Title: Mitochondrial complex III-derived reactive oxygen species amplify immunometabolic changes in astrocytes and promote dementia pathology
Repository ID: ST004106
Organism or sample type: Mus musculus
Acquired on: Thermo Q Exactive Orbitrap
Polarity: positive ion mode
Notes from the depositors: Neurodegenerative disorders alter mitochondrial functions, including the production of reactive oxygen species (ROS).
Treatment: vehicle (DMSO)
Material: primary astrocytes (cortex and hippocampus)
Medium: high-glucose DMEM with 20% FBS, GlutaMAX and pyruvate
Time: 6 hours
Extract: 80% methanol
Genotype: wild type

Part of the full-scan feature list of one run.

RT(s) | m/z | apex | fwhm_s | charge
651 | 117.066 | 2.5e6 | 12 | 1
651 | 318.129 | 7.0e5 | 24 | -
651 | 451.074 | 4.7e5 | 9 | 2
652 | 106.050 | 5.5e7 | 7 | -
652 | 309.128 | 1.8e7 | 9 | 1
652 | 118.061 | 7.5e6 | 13 | 1
652 | 131.053 | 2.3e6 | 11 | -
652 | 284.079 | 1.6e6 | 12 | 1
652 | 198.052 | 9.9e5 | 11 | -
652 | 147.071 | 9.0e5 | 8 | -
652 | 213.098 | 6.3e5 | 18 | 1
654 | 216.063 | 2.0e7 | 11 | 1
654 | 137.071 | 1.2e7 | 25 | 1
654 | 118.086 | 9.4e6 | 215 | -
654 | 176.103 | 6.3e6 | 5 | -
654 | 238.045 | 5.3e6 | 9 | 1
654 | 88.039 | 2.9e6 | 6 | 1
654 | 152.047 | 9.2e5 | 310 | 1
654 | 150.076 | 9.0e5 | 11 | -
654 | 171.113 | 5.4e5 | 104 | -
654 | 254.018 | 5.0e5 | 9 | -
655 | 162.076 | 2.0e6 | 11 | 1
655 | 110.071 | 1.1e6 | 15 | 1
655 | 431.118 | 8.7e5 | 8 | 1
655 | 260.026 | 6.5e5 | 9 | -
655 | 239.139 | 4.6e5 | 18 | 1
656 | 106.050 | 8.0e7 | 9 | 1
656 | 156.077 | 4.6e7 | 15 | 1
656 | 343.074 | 8.9e5 | 8 | 1
656 | 150.014 | 6.0e5 | 9 | -
657 | 212.095 | 9.6e6 | 17 | -
657 | 331.110 | 1.9e6 | 9 | 1
657 | 365.105 | 1.7e6 | 11 | 1
657 | 169.058 | 1.6e6 | 11 | 1
657 | 233.061 | 8.6e5 | 10 | 1
657 | 338.104 | 6.9e5 | 8 | -
657 | 194.084 | 6.0e5 | 20 | -
657 | 274.088 | 6.0e5 | 10 | -
657 | 175.119 | 5.8e5 | 14 | 1
657 | 157.074 | 4.9e5 | 15 | -
657 | 164.092 | 4.9e5 | 10 | -
658 | 399.144 | 2.3e7 | 12 | 1
658 | 176.103 | 1.3e7 | 8 | 1
658 | 159.076 | 4.4e6 | 11 | 1
658 | 298.096 | 7.2e5 | 12 | 1
658 | 250.093 | 5.5e5 | 11 | -
658 | 164.074 | 5.3e5 | 17 | 1
658 | 234.077 | 5.2e5 | 11 | -
660 | 198.085 | 2.0e6 | 8 | 1
660 | 98.071 | 1.1e6 | 25 | 1
660 | 186.077 | 9.5e5 | 5 | -
660 | 81.045 | 8.3e5 | 17 | -
660 | 214.059 | 4.6e5 | 7 | -
661 | 262.050 | 1.3e7 | 21 | 1
661 | 107.053 | 9.8e5 | 5 | -
661 | 399.130 | 4.7e5 | 8 | -
663 | 311.084 | 5.1e5 | 8 | -
663 | 251.069 | 5.0e5 | 15 | 1
664 | 83.060 | 3.8e6 | 32 | -
664 | 206.055 | 2.7e6 | 15 | 1
666 | 582.210 | 1.1e6 | 7 | 1
666 | 389.121 | 9.2e5 | 8 | -
666 | 286.590 | 9.0e5 | 7 | 2
666 | 268.102 | 4.9e5 | 13 | -
667 | 427.105 | 3.0e6 | 10 | 1
667 | 184.082 | 2.3e6 | 15 | -
667 | 378.123 | 9.8e5 | 8 | 2
667 | 550.205 | 7.1e5 | 7 | 1
668 | 367.139 | 6.8e7 | 8 | 1
668 | 148.060 | 1.0e6 | 11 | -
668 | 395.160 | 7.3e5 | 13 | 1
669 | 184.073 | 3.5e8 | 15 | 1
669 | 185.070 | 1.2e6 | 15 | -
669 | 98.071 | 9.9e5 | 5 | -
669 | 125.000 | 8.1e5 | 14 | -
670 | 166.051 | 6.8e5 | 94 | -
671 | 184.065 | 2.2e6 | 15 | -
671 | 513.140 | 1.6e6 | 14 | 1
671 | 339.107 | 9.9e5 | 9 | 1
673 | 491.156 | 5.1e6 | 12 | 1
673 | 114.091 | 9.7e5 | 20 | -
673 | 156.042 | 8.2e5 | 14 | -
673 | 428.178 | 6.7e5 | 11 | -
674 | 83.060 | 3.7e6 | 8 | 1
674 | 219.097 | 7.7e5 | 15 | -
675 | 250.047 | 8.6e5 | 15 | -
676 | 308.090 | 1.1e8 | 14 | 1
676 | 165.051 | 5.1e6 | 86 | -
676 | 245.113 | 1.7e6 | 12 | 1
676 | 276.118 | 1.3e6 | 14 | 1
676 | 179.048 | 9.7e5 | 14 | -
676 | 734.568 | 6.0e5 | 56 | -
677 | 615.174 | 2.4e6 | 11 | 1
677 | 84.044 | 5.7e5 | 7 | -
679 | 637.156 | 6.8e5 | 12 | 1
681 | 306.129 | 8.0e6 | 12 | 1
681 | 147.076 | 7.0e6 | 57 | -
681 | 104.070 | 1.1e6 | 9 | -
682 | 120.065 | 1.3e6 | 116 | -
682 | 123.055 | 1.2e6 | 383 | -
682 | 81.045 | 8.3e5 | 188 | 1
682 | 148.053 | 6.1e5 | 13 | -
682 | 175.071 | 5.0e5 | 12 | -
683 | 761.587 | 6.5e5 | 56 | 1
684 | 249.108 | 1.0e7 | 12 | 1
684 | 330.072 | 7.5e6 | 19 | 1
684 | 328.111 | 1.2e6 | 12 | 1
684 | 346.046 | 1.2e6 | 18 | 1
684 | 477.113 | 5.4e5 | 12 | 1
687 | 162.076 | 5.0e7 | 5 | -
687 | 102.055 | 3.8e6 | 13 | 1
687 | 84.044 | 2.4e6 | 13 | 1
687 | 317.082 | 1.0e6 | 9 | 1
687 | 271.089 | 4.9e5 | 11 | -
688 | 148.060 | 1.8e8 | 13 | 1
688 | 130.050 | 2.6e7 | 13 | 1
688 | 149.064 | 1.0e7 | 13 | 1
688 | 171.076 | 2.7e6 | 14 | 1
688 | 114.091 | 9.0e5 | 6 | 1
688 | 282.118 | 4.7e5 | 12 | -
689 | 760.583 | 1.2e6 | 57 | -
689 | 231.097 | 1.0e6 | 14 | 1
690 | 288.074 | 1.8e6 | 13 | 1
692 | 331.098 | 1.0e6 | 11 | 1
692 | 162.068 | 7.1e5 | 8 | -
693 | 98.060 | 6.1e5 | 7 | -
694 | 162.076 | 1.2e8 | 12 | 1
694 | 116.070 | 4.0e6 | 13 | 1
695 | 144.065 | 1.4e7 | 13 | 1
695 | 184.058 | 1.6e6 | 12 | 1
695 | 345.114 | 8.1e5 | 10 | 1
695 | 185.092 | 7.1e5 | 13 | 1
695 | 225.072 | 5.4e5 | 81 | 1
696 | 162.081 | 6.0e5 | 13 | -
702 | 134.045 | 9.1e6 | 12 | 1
702 | 88.039 | 5.9e5 | 13 | -
704 | 276.118 | 9.1e5 | 14 | 1
707 | 98.071 | 9.8e5 | 227 | -
709 | 275.052 | 1.7e6 | 12 | 1
710 | 205.082 | 5.0e6 | 12 | 1
711 | 199.044 | 6.6e5 | 15 | 1
712 | 164.055 | 4.8e6 | 13 | 1
714 | 104.070 | 1.8e6 | 54 | 1
715 | 263.061 | 8.6e5 | 16 | 1
715 | 203.052 | 7.2e5 | 10 | 1
715 | 105.042 | 5.1e5 | 17 | -
715 | 244.079 | 5.0e5 | 11 | 1
716 | 277.139 | 3.4e6 | 11 | 1
716 | 234.077 | 1.0e6 | 17 | 1
716 | 164.008 | 4.8e5 | 12 | -
716 | 175.119 | 4.4e5 | 45 | -
717 | 142.026 | 7.1e6 | 13 | 1
717 | 283.045 | 8.0e5 | 10 | -
718 | 173.021 | 1.2e6 | 12 | 1
720 | 242.077 | 3.6e6 | 12 | 1
722 | 292.113 | 1.0e6 | 12 | 1
723 | 235.092 | 1.9e6 | 12 | 1
725 | 353.061 | 1.0e6 | 12 | 1
725 | 260.196 | 7.5e5 | 20 | 1
726 | 223.074 | 1.4e6 | 15 | 1
727 | 634.113 | 1.0e6 | 9 | 1
727 | 470.143 | 8.6e5 | 12 | 1
727 | 445.060 | 5.2e5 | 12 | 1
728 | 212.043 | 4.8e7 | 11 | 1
728 | 423.078 | 4.8e6 | 10 | 1
728 | 83.060 | 3.1e6 | 15 | -
728 | 132.077 | 2.8e6 | 11 | 1
728 | 234.025 | 9.4e5 | 16 | 1
728 | 213.040 | 5.4e5 | 11 | -
729 | 114.066 | 9.7e5 | 21 | 1
733 | 337.171 | 2.0e6 | 12 | 1
733 | 615.153 | 9.0e5 | 13 | 1
734 | 206.077 | 2.2e6 | 96 | 1
734 | 309.165 | 7.8e5 | 11 | 1
734 | 324.058 | 6.0e5 | 19 | 1
736 | 625.114 | 7.9e5 | 12 | 1
737 | 608.088 | 3.8e6 | 12 | 1
737 | 630.071 | 4.7e5 | 9 | 1
738 | 249.053 | 1.1e6 | 10 | 1
740 | 204.086 | 2.8e7 | 8 | 1
740 | 168.065 | 1.6e6 | 8 | 1
740 | 144.982 | 1.1e6 | 48 | -
740 | 146.980 | 4.5e5 | 48 | -
742 | 186.076 | 9.2e6 | 8 | 1
742 | 138.055 | 4.0e6 | 8 | 1
742 | 144.065 | 2.0e6 | 10 | 1
742 | 428.036 | 9.8e5 | 10 | 1
742 | 126.055 | 8.6e5 | 16 | 1
742 | 243.074 | 7.0e5 | 11 | 1
742 | 231.026 | 5.7e5 | 11 | 1
743 | 447.067 | 4.9e5 | 14 | 1
744 | 300.983 | 9.5e5 | 22 | 1
745 | 414.883 | 3.4e6 | 30 | 1
745 | 140.010 | 2.8e6 | 16 | 1
745 | 357.933 | 2.1e6 | 22 | 1
745 | 98.984 | 1.9e6 | 16 | -
745 | 196.961 | 8.9e5 | 16 | -
745 | 263.027 | 6.5e5 | 45 | 1
745 | 116.011 | 5.3e5 | 17 | -
746 | 416.860 | 4.1e6 | 25 | 1
746 | 400.900 | 8.8e5 | 23 | -
746 | 191.066 | 4.5e5 | 18 | 1
748 | 433.886 | 1.5e6 | 28 | -
750 | 192.032 | 1.9e7 | 16 | 1
750 | 146.027 | 3.3e6 | 15 | 1
750 | 336.893 | 1.3e6 | 29 | -
759 | 243.026 | 6.8e5 | 16 | -
761 | 438.842 | 1.1e6 | 40 | -
765 | 291.129 | 3.7e6 | 12 | 1
768 | 243.074 | 4.9e5 | 22 | 1
776 | 436.865 | 4.4e5 | 27 | 1
781 | 310.112 | 1.1e6 | 14 | 1
781 | 186.016 | 1.0e6 | 12 | 1
785 | 83.060 | 2.8e6 | 10 | -
785 | 203.150 | 1.1e6 | 22 | 1
789 | 725.925 | 1.2e6 | 22 | 1
792 | 83.060 | 2.8e6 | 22 | -
793 | 508.002 | 1.1e7 | 16 | 1
793 | 570.998 | 7.6e6 | 15 | 1
793 | 529.971 | 6.2e6 | 15 | 1
793 | 212.095 | 4.7e6 | 27 | 1
793 | 627.948 | 1.9e6 | 17 | 1
794 | 206.077 | 2.5e6 | 275 | 1
794 | 546.998 | 9.1e5 | 15 | 1
794 | 183.061 | 4.7e5 | 273 | 1
796 | 165.051 | 4.3e6 | 48 | -
796 | 167.048 | 6.1e5 | 82 | -
797 | 584.088 | 2.7e6 | 16 | 1
797 | 405.009 | 2.1e6 | 16 | 1
797 | 422.035 | 1.4e6 | 17 | 1
798 | 136.062 | 1.5e6 | 56 | 1
805 | 83.060 | 2.1e6 | 8 | -
809 | 277.102 | 5.2e5 | 13 | 1
824 | 247.093 | 5.1e5 | 136 | 1
826 | 613.158 | 5.1e6 | 14 | 1
826 | 635.141 | 5.2e5 | 14 | 1
828 | 189.159 | 2.4e6 | 19 | 1
832 | 187.000 | 1.1e6 | 14 | 1
833 | 208.982 | 4.6e5 | 15 | 1
842 | 83.060 | 1.8e6 | 10 | -
845 | 165.051 | 3.7e6 | 33 | -
850 | 355.018 | 5.5e5 | 13 | 1
862 | 81.045 | 5.7e5 | 96 | -
864 | 83.060 | 1.9e6 | 53 | -
866 | 547.971 | 1.1e6 | 16 | 1
867 | 502.001 | 1.4e6 | 15 | 1
867 | 484.975 | 8.9e5 | 15 | 1
867 | 523.971 | 6.2e5 | 18 | 1
868 | 506.944 | 4.8e5 | 16 | 1
881 | 483.991 | 1.1e6 | 17 | 1
882 | 505.959 | 6.6e5 | 17 | 1
883 | 133.097 | 2.1e6 | 23 | 1
883 | 116.070 | 1.1e6 | 27 | 1
887 | 316.051 | 8.4e5 | 18 | 1
887 | 297.056 | 5.1e5 | 19 | 1
899 | 144.102 | 1.3e6 | 9 | -
899 | 167.048 | 6.3e5 | 51 | -
900 | 165.051 | 4.3e6 | 56 | -
900 | 163.133 | 3.3e6 | 282 | -
904 | 144.102 | 1.5e6 | 10 | -
905 | 161.128 | 1.1e7 | 22 | 1
905 | 83.060 | 1.5e6 | 16 | -
912 | 165.051 | 4.2e6 | 12 | -
912 | 246.181 | 2.2e6 | 23 | 1
926 | 523.997 | 7.5e5 | 18 | 1
945 | 148.110 | 5.8e5 | 19 | 1
946 | 147.113 | 7.4e7 | 19 | 1
946 | 130.086 | 1.6e7 | 19 | 1
946 | 129.102 | 8.6e5 | 11 | 1
946 | 358.200 | 6.6e5 | 18 | 1
946 | 598.067 | 5.8e5 | 16 | 1
948 | 169.094 | 8.4e5 | 29 | -
948 | 84.081 | 7.9e5 | 22 | 1
948 | 167.048 | 6.4e5 | 44 | -
948 | 229.103 | 6.3e5 | 28 | 1
949 | 147.108 | 4.9e5 | 18 | -
958 | 81.045 | 5.1e5 | 107 | -
963 | 114.091 | 9.8e5 | 362 | -
963 | 166.051 | 5.2e5 | 278 | -
969 | 158.092 | 5.2e5 | 11 | -
973 | 83.060 | 1.9e6 | 69 | -
974 | 175.127 | 6.2e5 | 29 | -
974 | 158.092 | 6.0e5 | 5 | 1
977 | 130.097 | 4.4e5 | 28 | 1
978 | 175.119 | 9.0e7 | 29 | 1
978 | 176.116 | 1.3e6 | 28 | 1
978 | 158.092 | 6.5e5 | 14 | 1
979 | 197.100 | 9.0e5 | 25 | 1
981 | 167.048 | 6.6e5 | 34 | -
982 | 175.125 | 4.5e5 | 24 | -
983 | 163.133 | 3.8e6 | 135 | -
985 | 165.051 | 4.5e6 | 79 | -
1001 | 165.051 | 4.4e6 | 19 | -
1001 | 189.134 | 1.1e6 | 28 | 1
1012 | 322.076 | 2.3e6 | 14 | 1
1012 | 344.058 | 1.2e6 | 13 | 1
1013 | 167.048 | 6.1e5 | 14 | -
1022 | 165.051 | 4.2e6 | 9 | -
1031 | 167.048 | 6.1e5 | 32 | -
1047 | 225.072 | 5.2e5 | 274 | -
1052 | 165.051 | 4.2e6 | 28 | -
1052 | 186.034 | 5.1e5 | 170 | -
